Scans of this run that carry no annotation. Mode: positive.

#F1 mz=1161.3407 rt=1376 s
ABUNDANT (over 50%):
355.1415,429.1226,503.2079,1112.2889
LESS ABUNDANT (10 to 50%):
281.1731,326.9958,340.8346,341.9991,356.2368,371.0178,430.2101,445.0897,577.2514,652.1022,797.7211,812.5671,1096.2050,1109.7574,1111.1804,1121.9795,1126.4360,1142.8854

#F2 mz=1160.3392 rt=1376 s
ABUNDANT (over 50%):
429.1828,1111.2456
LESS ABUNDANT (10 to 50%):
341.1368,355.1479,369.2672,711.0744,823.7422,974.7794,1124.2228,1125.4364,1142.0070,1142.7562
LOW ABUNDANCE (up to 10%):
251.1281,299.0238,327.1671,503.1597,889.1011,997.8051,1024.0653,1071.9115,1072.7239,1132.1433

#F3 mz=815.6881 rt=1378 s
ABUNDANT (over 50%):
184.0737
LESS ABUNDANT (10 to 50%):
185.0528,796.7572,797.7573
LOW ABUNDANCE (up to 10%):
186.0388

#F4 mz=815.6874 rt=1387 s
ABUNDANT (over 50%):
184.0479
LESS ABUNDANT (10 to 50%):
185.0539,797.7607
LOW ABUNDANCE (up to 10%):
186.0768,513.7552,604.7360,605.6288,787.8030,796.7053,806.4655,815.6924

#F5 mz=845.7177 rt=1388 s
ABUNDANT (over 50%):
184.0732
LESS ABUNDANT (10 to 50%):
185.0767,789.3375
LOW ABUNDANCE (up to 10%):
104.1064,124.9999,186.0776,215.0291,263.9963,269.8233,330.9167,520.8284,521.3309,521.8322,534.9690,612.6038,613.6033,639.3490,668.9606,697.6777,733.2720,829.1395,845.7261

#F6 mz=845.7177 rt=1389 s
ABUNDANT (over 50%):
789.3546,836.3871
LESS ABUNDANT (10 to 50%):
184.0678,530.0379,530.9093,607.4232,630.6591,631.7100,635.5956,662.6188,683.2305,756.9872,786.5042,788.4080,806.9402,815.9846,816.6857,827.7740,837.1895
LOW ABUNDANCE (up to 10%):
521.1424,758.0787,813.8530

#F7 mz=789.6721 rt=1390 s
ABUNDANT (over 50%):
184.0194
LESS ABUNDANT (10 to 50%):
185.0405,771.5883
LOW ABUNDANCE (up to 10%):
186.0712,789.6714

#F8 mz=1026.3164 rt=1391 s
ABUNDANT (over 50%):
977.2448
LESS ABUNDANT (10 to 50%):
237.0634,976.3410
LOW ABUNDANCE (up to 10%):
311.0800,355.0574,533.1140,607.1329,681.1404,755.1480

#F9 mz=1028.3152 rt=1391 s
ABUNDANT (over 50%):
978.4795,979.3176
LESS ABUNDANT (10 to 50%):
237.0706,977.7564
LOW ABUNDANCE (up to 10%):
238.1175,239.0551,311.1420,533.2312,681.1536,682.2150,683.2710,755.2788,756.2539,757.2216,976.6121

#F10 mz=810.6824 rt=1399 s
ABUNDANT (over 50%):
184.0732,627.5876
LESS ABUNDANT (10 to 50%):
146.9816,626.5826,751.5804,810.6713
LOW ABUNDANCE (up to 10%):
185.0771,263.2545,278.2839,587.5939,605.5564,605.6023,750.5746

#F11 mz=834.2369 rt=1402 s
ABUNDANT (over 50%):
221.0844,281.0512,355.0702,356.0706,357.0677
LESS ABUNDANT (10 to 50%):
147.0657,149.0449,222.0849,223.0808,225.0431,239.0951,266.9990,282.0516,283.0484,285.0096,299.0618,341.0177,342.0181,343.0155,359.0286,415.0367,417.0351

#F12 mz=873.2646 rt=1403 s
ABUNDANT (over 50%):
812.9805,813.7225,814.6376
LESS ABUNDANT (10 to 50%):
415.6874,513.3734,587.4848,689.6259,690.5651,710.5989,731.6519,809.8727,811.0225,826.7993,836.6570,837.6362,838.6154,854.9503,855.7064,864.5438
LOW ABUNDANCE (up to 10%):
506.5316,668.4632,748.7383

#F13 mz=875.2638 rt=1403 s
ABUNDANT (over 50%):
815.7269
LESS ABUNDANT (10 to 50%):
184.1054,550.5573,603.5121,692.5627,816.6702
LOW ABUNDANCE (up to 10%):
185.1353,278.0728,430.3250,564.4617,587.5264,591.4001,713.4174,749.6425,780.8508,795.6936,803.8304,815.0016,818.8814,835.0187,849.4673,857.6657

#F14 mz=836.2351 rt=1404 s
ABUNDANT (over 50%):
357.0709,776.6526
LESS ABUNDANT (10 to 50%):
281.0474,283.0247,355.1225,356.1017,358.0761,359.0589,431.1064,505.1021,777.6431
LOW ABUNDANCE (up to 10%):
267.0358,268.9739,282.0296,284.0464,432.1406,433.1486,504.1588,506.1349,507.1664,652.6570,819.2918

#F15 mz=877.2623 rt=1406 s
ABUNDANT (over 50%):
184.1376,694.6229,817.1315,817.8342
LESS ABUNDANT (10 to 50%):
407.2737,522.8058,554.4771,577.7380,581.6739,597.4558,693.5532,788.9165,818.5231,840.6716,841.6955,842.5671,847.7646,858.7477,859.7563
LOW ABUNDANCE (up to 10%):
431.1622,532.2635,781.5204

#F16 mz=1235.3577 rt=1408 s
ABUNDANT (over 50%):
1187.2339
LESS ABUNDANT (10 to 50%):
355.1313,429.0804,429.9346,503.1517,505.0906,1177.0000,1186.2063,1201.3317
LOW ABUNDANCE (up to 10%):
327.1353,356.0457,361.0532,431.4682,445.3054,504.1187,579.0966,901.7914,948.9536,1015.5967,1072.9545,1171.4542,1175.5480

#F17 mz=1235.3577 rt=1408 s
ABUNDANT (over 50%):
429.1173,1186.3979
LESS ABUNDANT (10 to 50%):
299.1230,325.0084,355.1929,356.0251,359.2864,445.2286,503.2014,651.1382,834.3384,1170.0822,1178.8993,1181.1702,1184.8956,1185.7828,1200.3793
LOW ABUNDANCE (up to 10%):
281.0655,430.0176,828.6322,951.5620,1189.8888

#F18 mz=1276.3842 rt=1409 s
ABUNDANT (over 50%):
1100.0358,1101.0338,1217.8840,1224.1261,1259.4622,1260.1401
LESS ABUNDANT (10 to 50%):
773.6339,832.5604,835.3491,850.7164,882.5270,885.0302,900.5593,927.8495,967.1370,1060.7667,1107.8695,1188.2795,1233.3035,1238.6349,1242.5546,1245.1320

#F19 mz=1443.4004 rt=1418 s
ABUNDANT (over 50%):
1409.3641
LESS ABUNDANT (10 to 50%):
341.0991,355.0758,356.2889,357.1326,371.0969,429.2154,503.2038,504.1852,964.3398,1408.3711
LOW ABUNDANCE (up to 10%):
342.1079,359.1046,430.1022,431.1022,445.2975,965.3474,1224.7115,1281.9655,1356.0522,1390.9535,1426.1667

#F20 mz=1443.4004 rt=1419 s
ABUNDANT (over 50%):
1406.9521,1408.1226
LESS ABUNDANT (10 to 50%):
341.2834,355.0654,429.2017,430.0919,503.1347,504.1865,824.3191,842.7075,1354.9518,1405.7435
LOW ABUNDANCE (up to 10%):
341.9126,356.0783,799.2766,809.0029,947.3306,1249.1655,1267.0406,1379.2808,1391.0812,1392.3046

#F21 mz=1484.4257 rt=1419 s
ABUNDANT (over 50%):
926.3546,1396.3829,1427.0236,1465.8540
LESS ABUNDANT (10 to 50%):
499.0324,814.7555,823.9597,824.7047,825.8690,850.9257,889.8529,929.9275,1040.2250,1219.3716,1307.9318,1343.3938,1391.3062,1393.2874,1394.1848,1446.7960,1448.9022,1467.1252

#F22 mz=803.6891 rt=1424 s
ABUNDANT (over 50%):
184.0331
LESS ABUNDANT (10 to 50%):
185.0466,785.7261
LOW ABUNDANCE (up to 10%):
186.0151,743.9061,744.6111,760.6484,784.8941

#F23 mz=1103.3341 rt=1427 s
ABUNDANT (over 50%):
1054.3677
LESS ABUNDANT (10 to 50%):
1053.7330
LOW ABUNDANCE (up to 10%):
237.0979,238.0859,683.3609,755.9289,758.2996,830.0848,831.3264,832.2932,1052.4034

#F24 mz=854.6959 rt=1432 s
ABUNDANT (over 50%):
184.0370
LESS ABUNDANT (10 to 50%):
794.5941,795.6016
LOW ABUNDANCE (up to 10%):
185.0181,592.5156,671.6106,824.8429,837.5786

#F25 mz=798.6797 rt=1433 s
ABUNDANT (over 50%):
184.0732
LOW ABUNDANCE (up to 10%):
104.1065,124.9998,177.9079,185.0759,264.2673,395.3955,435.7860,475.8297,615.6285,650.2216,747.5108,779.5552,787.5721

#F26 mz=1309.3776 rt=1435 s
ABUNDANT (over 50%):
429.1421,1261.1884
LESS ABUNDANT (10 to 50%):
324.8951,341.0381,355.1283,356.1166,503.1615,504.1395,1258.8103,1259.7831,1275.1963
LOW ABUNDANCE (up to 10%):
356.9907,371.1081,372.1826,373.1016,430.2428,801.0307,965.3260,1031.1420,1052.1215,1053.5868,1183.2104

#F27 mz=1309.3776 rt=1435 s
ABUNDANT (over 50%):
355.0972,429.0247,1259.6234,1260.3549
LESS ABUNDANT (10 to 50%):
266.9426,280.9912,282.0146,294.9778,325.0608,341.1001,356.1724,371.0270,430.1777,503.0082,504.0248,577.0791,818.9318,1021.0959,1188.6748,1258.1411,1258.8920,1274.3611

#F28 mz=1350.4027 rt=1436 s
ABUNDANT (over 50%):
1302.0111,1308.9246,1332.9971,1333.8270
LESS ABUNDANT (10 to 50%):
904.7126,1021.8039,1023.9563,1034.8715,1053.7656,1148.5986,1165.9957,1191.1033,1234.9415,1265.9436,1290.3677,1291.9498,1293.8497,1298.1865,1300.8619,1303.8726,1305.9585,1315.1302

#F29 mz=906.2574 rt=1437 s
ABUNDANT (over 50%):
221.0846,281.0514,341.0180,355.0704
LESS ABUNDANT (10 to 50%):
147.0658,149.0450,207.0327,225.0432,239.0952,266.9993,285.0098,299.0620,359.0287,400.9850,415.0371,429.0887
LOW ABUNDANCE (up to 10%):
184.0736,295.1031,326.9662,344.9770,418.9955,475.0033

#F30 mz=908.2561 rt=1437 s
ABUNDANT (over 50%):
149.0448,221.0843,281.0511,341.0176,343.0155,355.0701,357.0676
LESS ABUNDANT (10 to 50%):
147.0656,207.0324,222.0848,225.0429,266.9990,282.0516,283.0483,285.0095,299.0616,342.0181,356.0704,359.0285,361.0259,429.0884,431.0872

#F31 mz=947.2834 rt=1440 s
ABUNDANT (over 50%):
649.5867,708.5452,709.4295,843.3762,929.4594
LESS ABUNDANT (10 to 50%):
480.4705,548.1864,602.5223,603.6937,673.4389,793.3315,807.4942,815.0953,815.8669,840.8818,851.0061,857.5181,886.7341,887.7607,900.8777,910.5097,942.4280

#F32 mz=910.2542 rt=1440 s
ABUNDANT (over 50%):
430.0634,431.0504
LESS ABUNDANT (10 to 50%):
280.9938,341.0334,341.9745,342.9708,343.9686,355.0376,356.0532,357.0280,358.0097,359.0762,429.0515,432.0303,433.0114
LOW ABUNDANCE (up to 10%):
266.9785,268.9646,281.9977,283.0659,345.0344,505.0977,893.1923

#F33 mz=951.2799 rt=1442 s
ABUNDANT (over 50%):
863.0781,891.7266,912.9315,914.8907,932.9468,933.8274
LESS ABUNDANT (10 to 50%):
311.3491,487.5424,523.5347,594.9645,637.4690,651.4203,809.5319,837.9337,838.7608,844.2211,860.5543,864.1652,894.7664,923.7934,934.8762,936.8843

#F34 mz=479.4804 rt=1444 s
ABUNDANT (over 50%):
425.4062
LESS ABUNDANT (10 to 50%):
405.4126
LOW ABUNDANCE (up to 10%):
111.1109,125.1013,149.1536,153.1394,163.1771,167.1751,177.1768,181.1700,191.1835,195.1678,209.1649,223.2127,237.1643,251.2244,265.2688,279.2424,387.4109,389.4016,407.4149,426.1787

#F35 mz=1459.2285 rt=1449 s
ABUNDANT (over 50%):
1323.0955,1337.1416,1411.1581
LESS ABUNDANT (10 to 50%):
1234.1508,1235.0886,1248.1769,1249.1688,1263.1078,1322.1886,1336.1002,1352.3896,1353.1913,1410.2721,1425.0704,1427.1244
LOW ABUNDANCE (up to 10%):
1101.1411,1147.0680,1161.0442,1175.1724,1247.0234,1321.1069,1426.0583

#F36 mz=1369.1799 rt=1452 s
ABUNDANT (over 50%):
1337.0817
LESS ABUNDANT (10 to 50%):
1248.9634,1336.4667
LOW ABUNDANCE (up to 10%):
837.7263,1073.0444,1160.0787,1161.0808,1174.9800,1247.4320,1263.1218,1335.1387,1353.0349

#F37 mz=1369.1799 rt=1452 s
ABUNDANT (over 50%):
1336.1492
LESS ABUNDANT (10 to 50%):
1248.1134,1335.4430
LOW ABUNDANCE (up to 10%):
1086.1028,1160.1575,1173.0647,1174.1750,1247.2286,1262.1329,1336.8398,1351.6683,1352.3171

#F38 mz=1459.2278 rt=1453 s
ABUNDANT (over 50%):
1322.0487,1336.0781
LESS ABUNDANT (10 to 50%):
1159.9797,1232.9385,1234.0848,1247.0687,1248.0721,1321.0681,1334.9901,1351.9860,1409.0690,1410.1888,1424.1317
LOW ABUNDANCE (up to 10%):
1146.0563,1158.9667,1174.1614,1261.2277,1262.2468,1422.6080,1423.4550,1425.5720,1426.3113

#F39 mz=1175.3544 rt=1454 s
ABUNDANT (over 50%):
237.0793
LESS ABUNDANT (10 to 50%):
238.0791,239.0766
LOW ABUNDANCE (up to 10%):
97.8744,126.1383,128.0005,130.9238,158.9362,207.0686,274.9715,276.2361,421.9312,522.9589,674.0043,833.2696,998.0453

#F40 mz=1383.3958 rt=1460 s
ABUNDANT (over 50%):
429.0673,1335.0178
LESS ABUNDANT (10 to 50%):
324.9192,355.0007,357.1259,430.0131,431.0508,503.1271,504.1009,651.0342,1298.5983,1333.6353,1349.0081
LOW ABUNDANCE (up to 10%):
281.1193,340.9955,356.0843,415.9303,444.9078,746.6660,792.6519,1186.5016,1354.0374

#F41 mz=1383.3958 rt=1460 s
ABUNDANT (over 50%):
1334.1726
LESS ABUNDANT (10 to 50%):
341.0986,355.1676,355.9282,429.0117,430.1229,1087.1321,1332.6862,1348.2480,1352.9824
LOW ABUNDANCE (up to 10%):
325.8930,341.9987,502.8940,576.9440,1095.7853,1126.4252,1173.8674,1294.8944,1304.9218,1317.4558,1346.9424,1365.2281

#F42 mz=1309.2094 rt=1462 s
ABUNDANT (over 50%):
1277.1063
LESS ABUNDANT (10 to 50%):
1188.4402,1189.1505,1293.1787
LOW ABUNDANCE (up to 10%):
1013.0294,1026.2432,1027.0397,1100.2284,1101.0361,1114.1656,1115.1364,1187.3977,1203.1224,1275.8549,1278.0466,1292.2100

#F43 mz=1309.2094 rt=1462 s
ABUNDANT (over 50%):
1276.1144
LESS ABUNDANT (10 to 50%):
1099.9979,1187.2189,1188.0629,1275.2629,1292.1755
LOW ABUNDANCE (up to 10%):
1012.0754,1024.9689,1025.9967,1099.0016,1112.9983,1114.0858,1202.1842,1277.2212,1291.5465

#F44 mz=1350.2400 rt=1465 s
ABUNDANT (over 50%):
1332.2500,1333.2812
LESS ABUNDANT (10 to 50%):
395.6822,665.7718,760.4362,763.7365,848.8668,951.1223,1025.0994,1062.7983,1111.2618,1129.1829,1248.1879,1255.8567,1265.9813,1290.7490,1292.7089,1297.9924,1302.9376,1307.0219,1317.3098,1334.2159

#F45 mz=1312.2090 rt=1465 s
ABUNDANT (over 50%):
1191.0892,1279.1005
LESS ABUNDANT (10 to 50%):
1190.2300,1295.1820
LOW ABUNDANCE (up to 10%):
1027.1008,1029.0703,1101.1890,1102.0558,1102.9978,1115.1355,1116.1030,1117.2097,1188.9719,1205.2306,1277.6116,1294.4266

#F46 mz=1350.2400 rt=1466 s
ABUNDANT (over 50%):
1262.4977,1331.9829
LESS ABUNDANT (10 to 50%):
644.6338,702.6862,840.7144,842.0194,949.8638,956.6194,1049.1859,1105.1027,1162.7769,1244.0898,1264.6438,1290.0902,1290.7948,1292.2515,1297.0518,1313.9364,1331.2294,1332.9563,1333.8617,1347.9264

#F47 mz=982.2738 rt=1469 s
ABUNDANT (over 50%):
149.0447,221.0842,281.0510,341.0174,355.0699
LESS ABUNDANT (10 to 50%):
147.0656,207.0322,222.0849,225.0429,239.0948,266.9986,282.0512,283.0481,285.0096,299.0616,342.0182,343.0157,356.0700,357.0670,359.0286,415.0365,416.0366

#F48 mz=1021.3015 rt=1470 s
ABUNDANT (over 50%):
851.7911,935.6255,963.7307,1019.7227
LESS ABUNDANT (10 to 50%):
432.4349,573.3239,627.5558,766.7903,866.4634,878.6846,928.0291,936.7528,959.5602,960.6500,961.7722,962.7801,977.4063,983.7982,995.1561,1003.5471,1006.2298,1007.2057

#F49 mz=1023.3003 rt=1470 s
ABUNDANT (over 50%):
602.5252,851.9999,852.8159,937.7067,938.7258,963.1721
LESS ABUNDANT (10 to 50%):
221.0855,325.0472,429.1083,551.5659,577.2945,767.8292,827.9504,878.7822,881.1131,900.2447,904.1552,964.4889,965.1462,981.2188,993.4758,1006.5972

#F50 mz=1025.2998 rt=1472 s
ABUNDANT (over 50%):
746.6910,837.9503,909.6658,940.5926,965.6943,988.9168,1008.2473
LESS ABUNDANT (10 to 50%):
367.3842,726.5892,760.6750,765.8093,777.7930,791.5046,803.9433,823.6802,836.8235,838.8541,879.8909,921.3666,964.8060,993.7715,1007.6455

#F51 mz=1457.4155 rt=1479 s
ABUNDANT (over 50%):
1335.0585,1408.3839,1409.2023
LESS ABUNDANT (10 to 50%):
340.9223,342.0479,355.0220,356.2181,429.1339,430.1865,503.1221,1247.0382,1321.1671,1351.0503,1423.0865
LOW ABUNDANCE (up to 10%):
325.0325,371.1046,431.1844,577.4307,1168.9747,1261.0970,1370.3159,1425.2281

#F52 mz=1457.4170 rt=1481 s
ABUNDANT (over 50%):
1407.4877,1408.3710
LESS ABUNDANT (10 to 50%):
324.9233,341.0270,355.0927,356.1307,429.0458,430.1140,503.0359,504.0436,576.9355,1368.0454,1391.7888,1406.4014,1422.4045
LOW ABUNDANCE (up to 10%):
369.0828,795.7649,809.4171,816.8859,1280.1085,1367.3920,1390.7250

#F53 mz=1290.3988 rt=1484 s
ABUNDANT (over 50%):
1232.6249,1273.3972,1274.0404
LESS ABUNDANT (10 to 50%):
921.9988,958.4576,1097.8209,1127.8860,1128.8523,1178.4360,1187.0713,1194.9698,1202.9368,1214.7289,1231.5258,1236.8639,1238.6077,1239.8712,1243.5740,1248.0052,1255.1696,1275.2852,1282.4364

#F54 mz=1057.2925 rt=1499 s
ABUNDANT (over 50%):
281.0236,355.0600,356.0494,357.0990
LESS ABUNDANT (10 to 50%):
267.0831,267.9557,269.0558,282.1172,283.0868,284.0598,341.0794,342.1101,358.1075,429.0612,430.0932,431.0385,432.0954,503.0980,504.1699,505.0931,506.1346,1040.2805

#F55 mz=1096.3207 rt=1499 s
ABUNDANT (over 50%):
1078.8818
LESS ABUNDANT (10 to 50%):
305.9106,719.1910,868.1214,877.9162,972.6101,1028.2961,1037.9606,1051.8110,1063.8951,1075.8905,1077.1903
LOW ABUNDANCE (up to 10%):
758.5184,1011.6593

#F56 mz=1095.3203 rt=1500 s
ABUNDANT (over 50%):
1065.5377,1078.7793
LESS ABUNDANT (10 to 50%):
464.3284,686.6324,788.5776,822.7648,839.8310,914.6851,990.5980,1036.0745,1059.5491,1066.6478,1075.0348,1075.6703,1076.7157,1077.9008,1087.6111

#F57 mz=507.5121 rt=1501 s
ABUNDANT (over 50%):
453.4474
LESS ABUNDANT (10 to 50%):
433.4290
LOW ABUNDANCE (up to 10%):
149.1612,153.1167,163.1726,167.1611,177.1824,181.1637,195.1774,209.1999,223.2059,237.2109,251.2444,265.2328,279.2177,293.2556,307.3014,335.3317,415.4302,417.4322,435.4575,454.1364

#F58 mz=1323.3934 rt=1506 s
ABUNDANT (over 50%):
1274.3408
LESS ABUNDANT (10 to 50%):
672.6783,673.6423,1273.4955
LOW ABUNDANCE (up to 10%):
429.1464,607.2637,756.3659,830.2338,977.2974,978.2435,1051.3624,1052.4095,1125.3441,1260.0660,1272.2510

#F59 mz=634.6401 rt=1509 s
ABUNDANT (over 50%):
264.2687,265.2718
LESS ABUNDANT (10 to 50%):
252.2689,253.2724,266.2827,282.2794,283.2825,368.3890,616.6383
LOW ABUNDANCE (up to 10%):
95.0853,109.1012,121.1011,135.1169,254.2756,268.3003,284.2880,369.3925,370.3959,615.6270,634.6435

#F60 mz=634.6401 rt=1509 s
ABUNDANT (over 50%):
265.2883,615.6799
LESS ABUNDANT (10 to 50%):
266.2505,603.6068,616.4926
LOW ABUNDANCE (up to 10%):
282.3178,283.3205,284.3122,368.4107,369.4053,604.6064,617.4333

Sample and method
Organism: Homo sapiens
Extract: modified Folch chloroform/methanol
Method: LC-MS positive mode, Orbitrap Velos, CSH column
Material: plasma
Data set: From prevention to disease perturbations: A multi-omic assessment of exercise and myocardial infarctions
